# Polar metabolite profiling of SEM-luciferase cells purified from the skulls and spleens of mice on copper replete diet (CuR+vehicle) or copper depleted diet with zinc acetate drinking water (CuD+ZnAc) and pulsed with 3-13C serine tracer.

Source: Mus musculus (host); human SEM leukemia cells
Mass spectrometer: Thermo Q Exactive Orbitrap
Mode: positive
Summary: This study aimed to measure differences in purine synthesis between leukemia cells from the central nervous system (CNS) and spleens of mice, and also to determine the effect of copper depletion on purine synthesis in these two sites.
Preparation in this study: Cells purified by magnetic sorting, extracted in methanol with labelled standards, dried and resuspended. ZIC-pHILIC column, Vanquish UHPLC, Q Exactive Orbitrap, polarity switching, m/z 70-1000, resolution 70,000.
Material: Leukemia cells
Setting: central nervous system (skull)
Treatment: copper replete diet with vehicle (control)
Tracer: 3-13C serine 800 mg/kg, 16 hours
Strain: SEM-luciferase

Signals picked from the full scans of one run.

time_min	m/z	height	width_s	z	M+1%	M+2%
11.72	336.994	1.2e5	7	-	-	-
11.74	152.056	1.1e6	17	1	11	-
11.74	126.127	1.2e5	10	-	-	-
11.74	200.127	1.2e5	24	-	-	-
11.74	180.065	1.2e5	36	-	-	-
11.76	465.985	1.4e6	14	1	14	-
11.76	830.477	1.9e5	9	-	-	-
11.76	481.958	1.1e5	9	-	-	-
11.78	389.013	1.6e5	17	-	-	-
11.78	422.070	1.2e5	8	-	-	-
11.80	712.473	3.2e5	21	-	-	-
11.80	181.060	1.4e5	22	-	-	-
11.80	224.073	1.1e5	12	-	-	-
11.82	712.044	3.4e5	37	-	-	-
11.82	297.045	1.6e5	14	-	-	-
11.82	109.028	1.1e5	12	-	-	-
11.83	243.020	1.6e6	17	-	-	-
11.83	176.994	7.9e5	13	-	-	-
11.83	236.994	4.5e5	14	-	-	-
11.83	357.026	3.5e5	18	-	-	-
11.83	712.329	3.4e5	31	-	-	-
11.83	330.993	2.9e5	14	-	-	-
11.83	289.971	2.4e5	12	-	-	-
11.83	269.021	1.7e5	29	-	-	-
11.83	994.486	1.6e5	7	-	-	-
11.83	98.984	1.5e5	46	-	-	-
11.83	408.997	1.4e5	13	-	-	-
11.83	623.534	1.3e5	15	-	-	-
11.83	766.977	1.3e5	9	-	-	-
11.83	173.102	1.3e5	14	-	-	-
11.83	332.988	1.3e5	10	-	-	-
11.83	219.054	1.2e5	41	-	-	-
11.85	309.997	1.5e6	13	1	8	-
11.85	292.972	9.5e5	13	-	-	-
11.85	362.969	5.0e5	23	-	-	-
11.85	828.894	4.8e5	14	-	-	-
11.85	314.952	3.5e5	13	-	-	-
11.85	210.059	2.8e5	13	-	-	-
11.85	184.065	2.3e5	50	-	-	-
11.85	184.066	1.9e5	29	-	-	-
11.85	905.889	1.5e5	8	-	-	-
11.85	844.386	1.5e5	12	-	-	-
11.87	230.986	2.5e5	13	-	-	-
11.87	766.589	2.1e5	14	-	-	-
11.87	830.311	1.7e5	15	-	-	-
11.89	383.003	7.6e5	22	1	17	-
11.89	205.153	5.7e5	20	-	-	-
11.89	207.003	1.5e5	15	-	-	-
11.89	831.723	1.2e5	16	-	-	-
11.89	244.024	1.2e5	12	-	-	-
11.91	153.040	4.1e5	13	-	-	-
11.91	152.091	3.7e5	30	-	-	-
11.91	823.397	2.7e5	20	-	-	-
11.91	213.014	2.0e5	15	-	-	-
11.91	996.482	1.6e5	15	-	-	-
11.91	831.225	1.5e5	22	3	108	-
11.91	269.203	1.3e5	69	-	-	-
11.91	267.188	1.2e5	64	-	-	-
11.93	828.560	1.0e6	55	-	-	-
11.93	225.013	7.4e5	17	-	-	-
11.93	387.012	5.1e5	12	-	-	-
11.93	127.038	4.9e5	16	-	-	-
11.93	180.086	3.9e5	105	-	-	-
11.93	823.564	3.3e5	13	2	77	-
11.93	830.558	2.9e5	12	2	82	-
11.93	309.154	2.8e5	31	-	-	-
11.93	993.082	2.0e5	24	-	-	-
11.93	681.450	1.9e5	75	-	-	-
11.93	988.090	1.4e5	17	-	-	-
11.93	481.993	1.4e5	21	-	-	-
11.95	378.047	9.4e5	22	1	19	-
11.95	437.067	2.7e5	74	-	-	-
11.95	264.064	2.7e5	21	-	-	-
11.95	398.974	2.2e5	21	-	-	-
11.95	706.622	2.2e5	9	-	-	-
11.95	831.393	2.0e5	10	2	73	-
11.95	823.956	1.9e5	13	-	-	-
11.95	848.003	1.3e5	5	-	-	-
11.95	214.069	1.2e5	25	-	-	-
11.97	112.050	7.9e5	19	-	-	-
11.97	322.979	6.6e5	16	-	-	-
11.97	628.032	2.3e5	14	-	-	-
11.97	966.952	2.2e5	9	-	-	-
11.97	823.899	2.2e5	24	-	-	-
11.99	266.959	2.6e5	35	-	-	-
12.01	396.373	3.2e5	171	1	25	-
12.01	624.977	2.8e5	14	-	-	-
12.01	209.152	1.9e5	193	-	-	-
12.01	543.924	1.8e5	14	-	-	-
12.01	358.013	1.7e5	20	-	-	-
12.01	165.018	1.5e5	54	-	-	-
12.01	483.999	1.5e5	8	-	-	-
12.01	266.043	1.5e5	9	-	-	-
12.01	298.176	1.4e5	23	-	-	-
12.01	830.477	1.4e5	8	-	-	-
12.01	218.147	1.2e5	15	-	-	-
12.01	259.931	1.2e5	13	-	-	-
12.03	324.045	2.0e5	17	-	-	-
12.03	521.914	1.9e5	14	-	-	-
12.03	618.290	1.3e5	10	-	-	-
12.05	245.053	1.3e5	71	-	-	-
12.05	181.990	1.1e5	19	-	-	-
12.07	249.018	1.2e5	6	-	-	-
12.08	176.139	7.4e5	100	-	-	-
12.08	443.279	3.3e5	120	-	-	-
12.08	147.112	2.6e5	25	-	-	-
12.08	527.923	2.4e5	16	-	-	-
12.08	234.072	2.2e5	27	-	-	-
12.08	284.982	1.6e5	20	-	-	-
12.08	370.994	1.5e5	10	-	-	-
12.08	427.062	1.3e5	15	-	-	-
12.08	271.219	1.1e5	20	-	-	-
12.08	384.948	1.1e5	21	-	-	-
12.10	206.053	6.2e5	24	-	-	-
12.10	243.959	5.1e5	21	-	-	-
12.10	830.645	1.9e5	15	-	-	-
12.10	364.186	1.6e5	15	-	-	-
12.20	429.264	2.8e5	115	-	-	-
12.20	340.012	1.5e5	16	-	-	-
12.20	708.481	1.4e5	45	-	-	-
12.20	112.086	1.4e5	41	-	-	-
12.20	157.079	1.2e5	35	-	-	-
12.22	185.128	3.5e5	22	2	26	-
12.22	480.069	1.7e5	17	-	-	-
12.24	328.061	1.5e6	10	1	11	-
12.24	402.066	9.8e5	15	1	13	-
12.24	263.080	6.9e5	12	-	-	-
12.24	486.033	6.8e5	12	1	22	-
12.24	407.021	5.6e5	16	-	-	-
12.24	344.033	3.6e5	10	-	-	-
12.24	988.568	2.2e5	8	-	-	-
12.24	252.066	1.7e5	13	-	-	-
12.24	542.025	1.3e5	8	-	-	-
12.24	352.987	1.2e5	17	-	-	-
12.26	370.234	3.9e5	24	-	-	-
12.28	315.068	2.2e5	34	-	-	-
12.28	351.134	1.4e5	9	-	-	-
12.36	119.085	1.3e5	8	-	-	-
12.36	164.920	1.1e5	20	-	-	-
12.39	190.162	6.0e5	22	-	-	-
12.41	988.506	2.1e5	15	-	-	-
12.43	446.058	2.1e5	9	-	-	-
12.43	614.982	1.2e5	21	-	-	-
12.45	988.803	1.9e5	6	-	-	-
12.51	334.062	1.3e5	14	-	-	-
12.53	357.233	3.0e5	26	-	-	-
12.53	830.725	1.5e5	17	-	-	-
12.53	933.639	1.4e5	9	-	-	-
12.55	828.726	1.6e5	6	-	-	-
12.55	412.918	1.6e5	34	-	-	-
12.57	119.085	1.6e5	13	-	-	-
12.57	97.028	1.4e5	14	-	-	-
12.59	988.684	2.1e5	15	-	-	-
12.61	390.939	6.1e5	27	-	-	-
12.61	827.724	1.3e5	17	-	-	-
12.63	567.928	4.0e5	19	-	-	-
12.63	70.065	3.2e5	24	-	-	-
12.63	446.069	2.3e5	16	-	-	-
12.63	163.107	1.6e5	21	-	-	-
12.63	586.960	1.6e5	16	-	-	-
12.63	128.106	1.5e5	24	-	-	-
12.63	213.119	1.4e5	16	-	-	-
12.63	382.111	1.1e5	182	-	-	-
12.65	137.070	1.1e6	63	1	9	-
12.65	119.085	1.6e5	5	-	-	-
12.65	274.024	1.5e5	12	-	-	-
12.65	706.192	1.2e5	29	-	-	-
12.67	656.053	3.2e5	13	1	25	-
12.67	561.920	1.7e5	15	-	-	-
12.69	256.999	3.0e5	13	-	-	-
12.69	563.944	1.7e5	15	-	-	-
12.69	664.982	1.4e5	17	-	-	-
12.69	177.086	1.4e5	21	-	-	-
12.70	152.056	6.9e5	19	1	11	-
12.70	364.048	2.6e5	24	-	-	-
12.70	711.901	1.2e5	9	-	-	-
12.70	152.053	1.2e5	15	-	-	-
12.74	445.009	1.3e5	26	-	-	-
12.76	255.091	3.5e5	61	-	-	-
12.76	828.726	1.6e5	10	-	-	-
12.76	710.761	1.3e5	21	-	-	-
12.78	404.987	8.2e5	14	1	15	-
12.78	186.021	1.3e5	16	-	-	-
12.80	598.033	1.0e6	13	1	20	-
12.80	422.013	2.6e5	13	-	-	-
12.80	243.152	1.7e5	22	-	-	-
12.80	581.007	1.5e5	13	-	-	-
12.82	119.085	1.8e5	10	-	-	-
12.84	602.989	2.6e5	13	-	-	-
12.90	366.048	1.1e6	16	1	14	-
12.90	371.003	3.3e5	16	-	-	-
12.90	331.015	1.9e5	16	-	-	-
12.92	618.165	1.6e5	28	-	-	-
13.07	119.085	1.7e5	11	-	-	-
13.07	710.618	1.2e5	12	-	-	-
13.09	477.034	3.6e5	13	-	-	-
13.09	144.101	2.2e5	28	-	-	-
13.27	367.075	1.1e6	188	-	-	-
13.27	142.938	1.7e5	36	-	-	-
13.27	142.947	1.7e5	42	-	-	-
13.29	234.978	1.1e5	14	-	-	-
13.33	128.953	2.2e5	29	-	-	-
13.35	164.920	1.8e5	37	-	-	-
13.35	119.085	1.6e5	18	-	-	-
13.41	119.085	1.4e5	9	-	-	-
13.43	117.113	1.2e5	74	-	-	-
13.48	325.146	3.2e5	22	-	-	-
13.48	463.977	2.0e5	8	-	-	-
13.50	366.022	7.5e5	23	-	-	-
13.50	381.995	1.6e5	22	-	-	-
13.50	457.294	1.4e5	113	-	-	-
13.50	705.906	1.3e5	17	-	-	-
13.50	533.354	1.1e5	65	-	-	-
13.52	710.475	2.1e5	31	-	-	-
13.52	388.003	1.8e5	10	-	-	-
13.52	419.059	1.7e5	64	-	-	-
13.54	617.788	1.7e5	10	-	-	-
13.54	469.100	1.6e5	7	-	-	-
13.54	441.109	1.4e5	8	-	-	-
13.54	785.045	1.1e5	8	-	-	-
13.56	362.013	3.6e5	10	-	-	-
13.56	463.070	3.0e5	10	-	-	-
13.56	73.902	2.9e5	9	-	-	-
13.56	339.087	2.7e5	12	-	-	-
13.56	287.049	2.7e5	12	-	-	-
13.56	73.901	2.2e5	8	-	-	-
13.56	156.028	1.7e5	14	-	-	-
13.58	240.046	5.3e5	10	-	-	-
13.58	322.043	4.8e5	13	-	-	-
13.58	322.088	2.0e5	12	-	-	-
13.58	425.117	1.9e5	9	-	-	-
13.58	449.311	1.7e5	180	-	-	-
13.58	119.085	1.7e5	10	-	-	-
13.58	150.054	1.2e5	21	-	-	-
13.60	660.138	6.3e5	9	1	25	-
13.60	681.068	4.0e5	10	1	31	-
13.60	176.033	3.0e5	10	-	-	-
13.60	166.049	2.5e5	14	-	-	-
13.60	555.113	2.1e5	13	-	-	-
13.60	344.064	1.5e5	9	-	-	-
13.60	383.110	1.3e5	8	-	-	-
13.60	367.025	1.2e5	20	-	-	-
13.60	299.076	1.2e5	10	-	-	-
13.62	258.053	1.5e6	12	1	12	-
13.62	714.526	9.8e5	33	-	-	-
13.62	361.019	7.3e5	13	-	-	-
13.62	687.076	4.8e5	14	1	25	-
13.62	621.535	3.5e5	35	-	-	-
13.62	222.036	2.7e5	10	-	-	-
13.62	152.033	2.2e5	13	-	-	-
13.62	268.037	2.0e5	13	-	-	-
13.64	138.018	2.1e5	13	-	-	-
13.64	476.167	1.6e5	6	-	-	-
13.64	473.235	1.3e5	159	-	-	-
13.64	527.091	1.3e5	13	-	-	-
13.64	160.075	1.3e5	57	-	-	-
13.64	184.059	1.2e5	12	-	-	-
13.66	617.915	2.3e5	12	-	-	-
13.66	234.072	1.8e5	27	-	-	-
13.66	712.473	1.6e5	13	-	-	-
13.66	588.097	1.4e5	14	-	-	-
13.66	204.132	1.3e5	22	-	-	-
13.68	712.329	1.6e5	19	-	-	-
13.68	709.058	1.2e5	15	-	-	-
13.70	147.064	1.6e5	21	-	-	-
13.72	147.104	2.1e5	16	-	-	-
13.72	130.081	1.5e5	14	-	-	-
13.72	512.112	1.4e5	7	-	-	-
13.72	147.122	1.1e5	19	-	-	-
13.74	952.274	2.7e5	9	3	118	-
13.74	659.713	2.5e5	14	-	-	-
13.74	154.123	2.2e5	20	-	-	-
13.75	779.669	6.9e5	26	-	-	-
13.75	779.578	6.6e5	34	-	-	-
13.75	191.102	6.1e5	19	-	-	-
13.75	952.497	4.0e5	9	-	-	-
13.75	257.227	3.7e5	64	-	-	-
13.75	857.541	3.5e5	15	-	-	-
13.75	857.641	3.0e5	12	-	-	-
13.75	857.740	1.6e5	10	-	-	-
13.75	715.278	1.5e5	15	-	-	-
13.77	129.102	1.2e6	20	-	-	-
13.77	714.860	1.0e6	14	-	-	-
13.77	714.944	7.0e5	22	-	-	-
13.77	358.184	6.8e5	15	1	16	-
13.77	779.851	4.2e5	22	-	-	-
13.77	399.122	4.0e5	26	1	23	-
13.77	213.096	3.0e5	36	-	-	-
13.77	659.636	2.2e5	14	-	-	-
13.77	952.830	1.8e5	24	-	-	-
13.77	101.107	1.5e5	19	-	-	-
13.77	206.053	1.3e5	31	-	-	-
13.77	118.090	1.2e5	66	-	-	-
13.79	148.109	7.1e5	20	-	-	-
13.79	857.340	5.1e5	14	-	-	-
13.79	293.208	3.3e5	12	-	-	-
13.79	245.227	3.1e5	22	-	-	-
13.79	112.075	2.6e5	22	-	-	-
13.79	119.085	1.9e5	9	-	-	-
13.79	147.066	1.3e5	8	-	-	-
13.79	827.724	1.1e5	7	-	-	-
13.81	147.106	5.2e5	14	-	-	-
13.81	147.107	3.7e5	14	-	-	-
13.81	174.123	1.2e5	20	-	-	-
13.81	100.075	1.1e5	64	-	-	-
13.83	714.693	1.4e6	31	-	-	-
13.83	779.487	6.8e5	36	-	-	-
13.83	779.395	6.5e5	14	-	-	-
13.83	147.118	5.6e5	21	-	-	-
13.83	857.441	4.1e5	27	-	-	-
13.83	715.027	3.8e5	19	-	-	-
13.83	714.358	3.5e5	31	-	-	-
13.83	146.164	3.4e5	21	-	-	-
13.83	780.123	2.0e5	10	-	-	-
13.83	712.042	1.9e5	15	-	-	-
13.83	130.091	1.7e5	16	-	-	-
13.83	194.084	1.6e5	34	-	-	-
13.83	714.277	1.5e5	13	-	-	-
13.83	149.119	1.3e5	20	-	-	-
13.85	714.609	1.3e6	35	-	-	-
13.85	191.076	9.0e5	22	-	-	-
13.85	714.443	6.2e5	24	3	171	-
13.85	857.240	2.5e5	46	-	-	-
13.85	715.194	2.4e5	15	-	-	-
13.85	214.089	2.0e5	37	-	-	-
13.85	303.202	1.1e5	16	-	-	-
13.87	169.094	8.5e5	20	-	-	-
13.87	128.070	6.2e5	76	-	-	-
13.87	779.942	3.4e5	16	-	-	-
13.87	952.384	2.1e5	22	3	151	-
13.87	267.054	1.2e5	21	-	-	-
13.89	779.760	6.4e5	15	-	-	-
13.89	189.178	5.0e5	53	-	-	-
13.89	780.034	2.1e5	23	-	-	-
13.89	359.147	2.0e5	15	-	-	-
13.89	289.034	1.3e5	20	-	-	-
13.89	857.840	1.3e5	21	-	-	-
13.89	157.079	1.2e5	31	-	-	-
13.91	779.304	2.8e5	30	-	-	-
13.91	711.189	1.2e5	8	-	-	-
13.97	231.064	1.4e5	24	-	-	-
14.01	659.791	2.4e5	23	-	-	-
14.01	715.279	1.4e5	6	-	-	-
14.01	708.479	1.2e5	11	-	-	-
14.03	157.169	4.0e5	126	-	-	-
14.03	366.048	2.9e5	20	-	-	-
14.07	309.029	3.0e5	195	-	-	-
14.07	371.003	1.1e5	16	-	-	-
14.08	162.008	1.5e5	22	-	-	-
14.18	710.474	2.3e5	15	-	-	-
14.18	119.085	2.1e5	20	-	-	-
14.18	659.792	1.7e5	10	-	-	-
14.18	712.044	1.2e5	38	-	-	-
14.20	70.065	4.2e5	13	-	-	-
14.20	618.165	1.2e5	22	-	-	-
14.26	130.097	6.9e5	27	-	-	-
14.26	219.079	4.5e5	23	-	-	-
14.26	708.453	1.2e5	107	-	-	-
14.28	712.187	1.6e5	17	-	-	-
14.30	197.100	1.3e6	23	1	10	-
14.30	70.065	4.3e5	10	-	-	-
14.30	349.214	1.2e5	12	-	-	-
14.32	175.108	3.6e5	24	-	-	-
14.32	175.131	2.4e5	20	-	-	-
14.32	175.103	1.8e5	22	-	-	-
14.34	175.180	3.1e5	22	-	-	-
14.34	119.085	2.2e5	15	-	-	-
14.34	175.134	1.6e5	24	-	-	-
14.34	213.073	1.5e5	17	-	-	-
14.34	114.102	1.2e5	20	-	-	-
14.36	158.092	1.3e6	27	-	-	-
14.36	428.011	8.1e5	15	1	20	-
14.36	184.123	7.4e5	26	-	-	-
14.36	177.122	4.8e5	24	-	-	-
14.36	219.105	3.8e5	19	-	-	-
14.36	184.129	2.8e5	22	-	-	-
14.36	207.107	1.8e5	19	-	-	-
14.36	138.105	1.8e5	23	-	-	-
14.36	253.090	1.3e5	31	-	-	-
14.38	175.057	2.5e5	29	-	-	-
14.38	127.097	1.8e5	19	-	-	-
14.38	112.086	1.3e5	42	-	-	-
14.38	122.084	1.2e5	23	-	-	-
14.39	117.113	1.3e5	77	-	-	-
14.39	179.090	1.2e5	21	-	-	-
14.41	157.108	1.9e5	26	-	-	-
14.45	828.559	1.4e5	24	-	-	-
14.49	617.789	1.3e5	18	-	-	-
14.51	712.473	1.3e5	8	-	-	-
14.53	709.614	1.3e5	21	-	-	-
14.59	521.031	7.3e5	18	1	27	-
14.61	543.012	1.5e5	20	-	-	-
14.69	119.085	1.8e5	18	-	-	-
14.73	144.112	1.2e5	23	-	-	-
14.75	451.093	1.2e5	14	-	-	-
14.78	190.137	3.7e5	26	-	-	-
14.78	443.279	1.2e5	64	-	-	-
14.80	828.560	1.1e5	21	-	-	-
14.98	252.157	1.6e5	36	-	-	-
15.04	119.085	1.9e5	11	-	-	-
